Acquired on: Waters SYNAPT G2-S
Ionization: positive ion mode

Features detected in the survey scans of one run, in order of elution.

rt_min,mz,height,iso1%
1.37,212.921,1.3e2,-
1.37,285.872,1.2e2,-
1.37,182.986,1.1e2,-
1.37,228.875,1.1e2,-
1.38,160.965,1.7e2,-
1.38,170.913,1.6e2,-
1.38,136.036,1.4e2,-
1.38,156.890,1.4e2,-
1.38,256.896,1.3e2,-
1.38,112.053,1.2e2,-
1.38,242.921,1.0e2,-
1.40,138.971,1.6e2,-
1.40,189.945,1.4e2,-
1.40,191.143,1.3e2,-
1.40,212.964,1.3e2,-
1.40,208.985,1.1e2,-
1.40,224.912,1.1e2,-
1.40,183.194,1.0e2,-
1.42,175.969,1.8e2,-
1.42,184.957,1.4e2,-
1.42,144.982,1.4e2,-
1.42,318.867,1.4e2,-
1.42,365.104,1.1e2,-
1.43,130.159,4.2e2,-
1.43,247.894,1.5e2,-
1.43,272.930,1.4e2,-
1.43,297.879,1.3e2,-
1.43,264.903,1.0e2,-
1.45,352.192,2.6e2,-
1.45,186.922,1.4e2,-
1.47,275.891,1.6e2,-
1.47,274.883,1.2e2,-
1.47,278.901,1.2e2,-
1.47,225.132,1.2e2,-
1.48,157.973,1.2e2,-
1.51,259.893,2.0e2,-
1.51,430.244,1.6e2,-
1.51,143.997,1.4e2,-
1.51,106.992,1.4e2,-
1.51,221.935,1.4e2,-
1.51,208.912,1.4e2,-
1.51,250.955,1.2e2,-
1.51,125.986,1.2e2,-
1.53,167.019,1.4e2,-
1.53,172.943,1.4e2,-
1.53,243.881,1.3e2,-
1.53,205.931,1.2e2,-
1.53,150.015,1.1e2,-
1.55,222.960,1.5e2,-
1.55,186.935,1.4e2,-
1.55,223.907,1.4e2,-
1.55,296.905,1.3e2,-
1.55,217.955,1.3e2,-
1.56,173.079,8.8e2,-
1.56,195.121,1.5e2,-
1.58,244.936,1.8e2,-
1.58,190.942,1.7e2,-
1.58,268.910,1.7e2,-
1.58,284.897,1.3e2,-
1.58,293.107,1.2e2,-
1.58,132.102,1.1e2,-
1.58,336.864,1.1e2,-
1.60,280.869,1.8e2,-
1.60,267.953,1.5e2,-
1.60,309.202,1.4e2,-
1.60,157.975,1.2e2,-
1.60,271.908,1.1e2,-
1.60,295.886,1.1e2,-
1.60,218.928,1.0e2,-
1.60,292.868,1.0e2,-
1.61,132.977,1.4e2,-
1.61,254.868,1.3e2,-
1.61,300.873,1.2e2,-
1.63,214.917,3.7e2,-
1.63,290.890,1.2e2,-
1.63,242.923,1.2e2,-
1.63,268.922,1.0e2,-
1.66,142.967,2.8e2,-
1.66,141.935,1.5e2,-
1.66,112.970,1.5e2,-
1.66,256.900,1.2e2,-
1.66,258.150,1.1e2,-
1.66,126.970,1.1e2,-
1.68,177.957,2.3e2,-
1.68,119.088,1.2e2,-
1.68,380.224,1.2e2,-
1.68,316.866,1.1e2,-
1.68,168.014,1.1e2,-
1.69,194.936,1.2e2,-
1.69,228.894,1.2e2,-
1.69,186.923,1.1e2,-
1.69,313.848,1.1e2,-
1.69,272.930,1.0e2,-
1.69,276.892,1.0e2,-
1.71,161.133,1.2e2,-
1.71,277.882,1.0e2,-
1.73,293.110,1.3e2,-
1.73,295.193,1.2e2,-
1.73,170.914,1.2e2,-
1.73,236.878,1.1e2,-
